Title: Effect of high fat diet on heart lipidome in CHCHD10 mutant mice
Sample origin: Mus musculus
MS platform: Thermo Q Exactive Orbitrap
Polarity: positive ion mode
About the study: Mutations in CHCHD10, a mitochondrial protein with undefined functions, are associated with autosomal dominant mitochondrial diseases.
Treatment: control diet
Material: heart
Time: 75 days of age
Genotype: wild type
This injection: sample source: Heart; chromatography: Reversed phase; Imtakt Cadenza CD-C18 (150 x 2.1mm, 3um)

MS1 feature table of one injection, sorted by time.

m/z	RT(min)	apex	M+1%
893.791	24.76	4.1e5	-
535.508	24.76	3.3e5	-
587.539	24.78	5.2e5	-
589.555	24.78	4.6e5	52
588.543	24.78	3.5e5	-
869.795	24.78	3.1e5	-
695.011	24.78	3.0e5	-
1033.896	24.80	2.5e6	-
695.573	24.80	1.3e6	56
865.762	24.80	8.0e5	45
564.543	24.80	6.6e5	-
843.778	24.80	3.8e5	-
341.304	24.80	3.1e5	-
1100.903	24.80	2.9e5	-
968.861	24.82	3.4e6	-
563.539	24.82	1.0e6	-
808.774	24.82	1.0e6	65
673.590	24.82	9.3e5	52
1058.906	24.82	8.5e5	62
886.821	24.84	4.0e6	57
834.789	24.84	3.6e6	62
1000.925	24.84	3.5e6	67
961.818	24.84	3.5e6	51
631.565	24.84	2.0e6	45
994.875	24.84	1.7e6	61
1040.957	24.84	1.6e6	78
1026.938	24.84	1.0e6	70
977.789	24.84	9.4e5	54
1020.780	24.84	8.8e5	-
537.523	24.84	6.4e5	26
1068.927	24.84	3.9e5	-
974.909	24.86	4.6e6	66
946.874	24.86	3.3e6	-
605.550	24.86	3.3e6	47
951.775	24.86	2.0e6	58
988.868	24.86	1.3e6	67
905.928	24.86	1.2e6	-
561.524	24.86	8.0e5	40
900.750	24.86	4.7e5	-
738.059	24.86	4.1e5	-
